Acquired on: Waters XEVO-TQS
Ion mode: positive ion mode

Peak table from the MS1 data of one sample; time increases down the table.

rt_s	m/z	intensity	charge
144	181.303	1.1e7	-
146	415.094	1.2e7	-
147	487.941	1.2e7	-
147	326.626	1.2e7	-
148	612.185	1.2e7	-
149	570.003	1.2e7	-
149	488.325	1.1e7	-
151	542.670	1.2e7	-
152	393.073	1.2e7	-
152	687.139	1.2e7	-
152	388.720	1.1e7	-
153	239.754	1.5e7	-
153	326.561	1.3e7	-
153	488.069	1.3e7	-
153	834.802	1.2e7	-
155	686.755	1.3e7	-
155	834.674	1.1e7	-
156	834.610	1.2e7	-
156	370.988	1.2e7	-
156	835.122	1.0e7	-
157	349.159	1.6e7	-
157	393.009	1.4e7	-
157	686.883	1.3e7	-
157	393.201	1.2e7	-
158	609.433	1.2e7	-
158	325.985	1.1e7	-
159	761.323	1.3e7	-
159	415.350	1.3e7	-
160	326.113	1.3e7	-
160	686.947	1.2e7	-
160	402.548	1.2e7	-
161	349.415	1.1e7	-
163	611.865	1.3e7	-
164	388.720	1.1e7	-
165	835.058	1.2e7	-
168	778.989	1.3e7	-
168	414.902	1.2e7	-
168	541.902	1.2e7	-
169	371.116	1.3e7	-
169	415.094	1.3e7	-
169	778.861	1.2e7	-
169	415.030	1.2e7	-
169	487.941	1.1e7	-
170	687.011	1.3e7	-
170	370.988	1.1e7	-
171	415.286	1.3e7	-
171	778.797	1.2e7	-
173	686.947	1.2e7	-
173	371.052	1.2e7	-
173	835.122	1.1e7	-
174	415.158	1.3e7	-
174	686.691	1.2e7	-
174	268.626	1.2e7	-
174	393.329	1.1e7	-
175	348.711	1.2e7	-
175	393.009	1.1e7	-
176	460.608	1.2e7	-
177	570.707	1.1e7	-
178	778.733	1.3e7	-
178	414.966	1.2e7	-
181	263.056	1.5e7	-
182	181.239	2.0e7	-
182	180.663	1.9e7	-
182	180.535	1.3e7	-
182	349.415	1.0e7	-
183	181.175	2.2e7	-
183	415.222	1.1e7	-
183	415.158	1.1e7	-
184	180.727	1.9e7	-
184	181.303	1.4e7	-
185	139.497	2.5e7	-
185	180.983	2.4e7	-
185	180.919	2.2e7	-
185	180.791	2.1e7	-
185	180.599	1.7e7	-
185	779.053	1.1e7	-
186	140.329	2.6e7	-
186	180.855	2.3e7	-
186	181.111	2.1e7	-
186	262.864	1.7e7	-
186	262.736	1.5e7	-
186	262.992	1.5e7	-
186	262.608	1.4e7	-
186	262.672	1.3e7	-
186	487.941	1.2e7	-
187	415.350	1.2e7	-
191	138.985	2.4e7	-
191	139.241	2.3e7	-
191	138.921	2.0e7	-
192	835.122	1.9e7	-
192	761.899	1.5e7	-
193	834.162	3.4e7	-
193	834.354	3.4e7	-
193	834.546	2.6e7	-
193	834.866	2.4e7	-
193	834.610	2.2e7	-
193	835.314	1.8e7	-
193	835.378	1.6e7	-
193	761.451	1.5e7	-
193	761.771	1.4e7	-
194	760.363	3.5e7	-
194	760.427	3.3e7	-
194	834.290	3.1e7	-
194	686.371	2.9e7	-
194	834.418	2.8e7	-
194	760.683	2.8e7	-
194	834.482	2.7e7	-
194	760.619	2.7e7	-
194	760.939	2.7e7	-
194	834.994	2.6e7	-
194	831.346	2.5e7	-
194	761.003	2.5e7	-
194	834.930	2.2e7	-
194	834.674	2.2e7	-
194	835.058	2.1e7	-
194	686.755	2.1e7	-
194	835.186	2.1e7	-
194	612.249	2.0e7	-
194	757.291	1.8e7	-
194	835.250	1.8e7	-
194	835.442	1.6e7	-
194	326.498	1.5e7	-
194	831.282	1.5e7	-
194	761.963	1.5e7	-
194	761.707	1.4e7	-
194	402.035	1.4e7	-
194	541.966	1.4e7	-
194	326.305	1.4e7	-
194	835.634	1.3e7	-
194	402.483	1.3e7	-
194	326.433	1.3e7	-
195	760.299	3.6e7	-
195	609.561	3.6e7	-
195	610.265	3.5e7	-
195	610.521	3.1e7	-
195	686.307	3.1e7	-
195	760.491	3.0e7	-
195	757.355	2.8e7	-
195	760.555	2.7e7	-
195	760.811	2.7e7	-
195	611.161	2.5e7	-
195	610.713	2.5e7	-
195	683.362	2.5e7	-
195	760.875	2.5e7	-
195	834.738	2.3e7	-
195	686.947	2.2e7	-
195	834.802	2.2e7	-
195	761.259	2.2e7	-
195	686.691	2.2e7	-
195	761.131	2.2e7	-
195	761.195	2.2e7	-
195	686.883	2.1e7	-
195	611.737	2.1e7	-
195	686.819	2.0e7	-
195	761.323	2.0e7	-
195	686.627	2.0e7	-
195	687.203	2.0e7	-
195	612.185	2.0e7	-
195	687.075	1.9e7	-
195	535.757	1.7e7	-
195	761.515	1.7e7	-
195	535.565	1.6e7	-
195	687.267	1.6e7	-
195	761.835	1.5e7	-
195	762.027	1.4e7	-
195	687.395	1.3e7	-
195	762.155	1.2e7	-
195	487.941	1.2e7	-
196	610.329	3.2e7	-
196	610.393	3.0e7	-
196	610.457	2.8e7	-
196	610.841	2.6e7	-
196	610.649	2.6e7	-
196	610.969	2.6e7	-
196	611.097	2.6e7	-
196	610.777	2.6e7	-
196	611.225	2.5e7	-
196	760.747	2.4e7	-
196	611.801	2.4e7	-
196	611.993	2.3e7	-
196	612.121	2.2e7	-
196	686.563	2.1e7	-
196	761.067	2.1e7	-
196	611.545	2.1e7	-
196	687.011	2.0e7	-
196	611.609	2.0e7	-
196	611.417	2.0e7	-
196	535.949	1.9e7	-
196	611.481	1.9e7	-
196	535.821	1.8e7	-
196	761.387	1.7e7	-
196	542.478	1.7e7	-
196	612.313	1.6e7	-
196	687.331	1.6e7	-
196	326.177	1.3e7	-
196	305.692	1.3e7	-
196	541.902	1.2e7	-
197	686.243	3.5e7	-
197	609.497	3.1e7	-
197	610.905	2.9e7	-
197	610.585	2.4e7	-
197	686.499	2.3e7	-
197	611.929	2.2e7	-
197	611.865	2.1e7	-
197	611.353	2.0e7	-
197	611.673	2.0e7	-
197	535.885	1.8e7	-
197	535.693	1.8e7	-
197	536.205	1.7e7	-
197	536.141	1.7e7	-
197	535.629	1.7e7	-
197	535.501	1.5e7	-
197	536.333	1.4e7	-
197	612.441	1.4e7	-
197	761.579	1.3e7	-
197	761.643	1.3e7	-
198	611.033	2.5e7	-
198	609.433	2.3e7	-
198	536.013	1.9e7	-
198	536.269	1.6e7	-
199	611.289	2.1e7	-
200	612.057	2.2e7	-
200	687.139	2.0e7	-
200	536.077	1.8e7	-
200	609.369	1.4e7	-
200	239.754	1.3e7	-
200	516.682	1.3e7	-
200	570.067	1.2e7	-
202	326.561	1.4e7	-
202	612.761	1.4e7	-
202	612.505	1.3e7	-
202	401.907	1.1e7	-
204	178.614	3.3e7	-
204	179.318	2.8e7	-
207	348.775	1.1e7	-
207	799.919	1.0e7	-
209	799.663	1.3e7	-
209	799.791	1.2e7	-
209	799.727	1.2e7	-
209	799.471	1.2e7	-
209	799.599	1.1e7	-
210	799.535	1.0e7	-
211	833.650	1.3e7	-
211	542.542	1.2e7	-
212	800.111	1.2e7	-
212	348.839	1.2e7	-
212	799.983	1.1e7	-
213	760.491	1.1e7	-
213	800.431	1.0e7	-
214	833.522	1.3e7	-
215	402.419	9.9e6	-
216	834.226	1.1e7	-
216	326.498	1.0e7	-
217	760.747	1.0e7	-
219	128.997	1.1e7	-
219	570.067	1.0e7	-
220	831.474	1.2e7	-
220	239.754	1.0e7	-
220	326.177	1.0e7	-
220	349.351	1.0e7	-
220	800.047	9.9e6	-
221	834.034	1.2e7	-
222	140.393	1.2e7	-
225	402.291	1.3e7	-
225	326.305	9.7e6	-
226	833.650	1.0e7	-
228	570.643	1.0e7	-
228	326.241	9.9e6	-
230	460.608	1.0e7	-
230	834.098	1.0e7	-
232	181.239	3.2e7	-
232	139.497	2.7e7	-
232	181.303	2.6e7	-
233	180.983	3.3e7	-
233	542.030	1.0e7	-
234	570.067	1.1e7	-
235	760.619	1.1e7	-
238	799.471	1.1e7	-
239	267.858	3.0e7	-
239	145.003	1.6e7	-
239	326.369	1.2e7	-
239	799.919	1.2e7	-
239	799.855	1.1e7	-
240	180.535	1.9e7	-
241	833.586	1.2e7	-
241	570.259	1.1e7	-
241	570.515	1.1e7	-
241	239.754	1.1e7	-
242	180.855	3.3e7	-
242	799.663	1.1e7	-
243	799.215	1.3e7	-
244	180.919	3.3e7	-
244	570.579	9.6e6	-
246	798.447	1.2e7	-
246	402.419	1.0e7	-
247	798.767	1.5e7	-
248	181.111	3.4e7	-
248	262.928	2.1e7	-
248	268.498	1.8e7	-
248	145.067	1.6e7	-
248	356.969	1.3e7	-
248	348.775	1.1e7	-
248	348.711	1.1e7	-
248	570.131	1.0e7	-
249	144.811	1.6e7	-
249	344.486	1.2e7	-
249	402.483	1.2e7	-
249	349.287	1.1e7	-
249	415.094	1.1e7	-
250	268.050	3.3e7	-
250	267.730	2.8e7	-
250	268.242	2.6e7	-
250	262.736	2.0e7	-
250	262.672	2.0e7	-
250	267.538	1.8e7	-
250	144.939	1.8e7	-
250	268.562	1.6e7	-
250	268.818	1.6e7	-
250	358.825	1.5e7	-
250	344.998	1.5e7	-
250	144.683	1.4e7	-
250	344.678	1.4e7	-
250	344.870	1.4e7	-
250	349.031	1.3e7	-
250	349.095	1.3e7	-
250	358.953	1.3e7	-
250	344.550	1.2e7	-
250	415.158	1.1e7	-
250	392.945	1.0e7	-
250	179.382	1.0e7	-
251	128.869	2.6e7	-
251	128.997	2.5e7	-
251	267.666	2.3e7	-
251	128.613	2.3e7	-
251	263.120	2.1e7	-
251	267.602	2.1e7	-
251	262.608	1.9e7	-
251	128.549	1.8e7	-
251	267.474	1.8e7	-
251	145.131	1.8e7	-
251	268.626	1.6e7	-
251	129.253	1.5e7	-
251	345.062	1.4e7	-
251	358.761	1.4e7	-
251	344.742	1.3e7	-
251	144.555	1.3e7	-
251	345.126	1.2e7	-
251	270.290	1.2e7	-
251	344.614	1.2e7	-
251	269.266	1.2e7	-
251	356.585	1.1e7	-
252	267.986	3.5e7	-
252	268.114	3.4e7	-
252	267.922	3.1e7	-
252	180.727	3.1e7	-
252	128.805	2.8e7	-
252	128.933	2.7e7	-
252	128.741	2.7e7	-
252	180.599	2.5e7	-
252	128.677	2.4e7	-
252	262.992	2.3e7	-
252	262.864	2.3e7	-
252	129.189	2.3e7	-
252	263.056	2.2e7	-
252	262.800	2.0e7	-
252	263.184	2.0e7	-
252	268.882	1.8e7	-
252	268.754	1.7e7	-
252	262.544	1.6e7	-
252	268.946	1.6e7	-
252	269.074	1.6e7	-
252	144.747	1.5e7	-
252	269.138	1.5e7	-
252	268.690	1.5e7	-
252	269.202	1.4e7	-
252	344.806	1.4e7	-
252	145.195	1.3e7	-
252	181.367	1.3e7	-
252	357.097	1.1e7	-
252	415.222	1.0e7	-
252	357.033	1.0e7	-
253	267.794	3.0e7	-
253	129.061	2.9e7	-
253	129.125	2.8e7	-
253	262.480	1.8e7	-
253	269.010	1.7e7	-
253	358.890	1.3e7	-
253	358.569	1.3e7	-
253	356.841	1.3e7	-
253	267.410	1.2e7	-
253	356.905	1.2e7	-
254	344.934	1.6e7	-
254	263.248	1.4e7	-
254	356.777	1.3e7	-
254	570.515	1.0e7	-
255	180.663	2.7e7	-
255	610.137	1.3e7	-
255	359.082	1.1e7	-
255	359.018	1.1e7	-
257	798.959	1.5e7	-
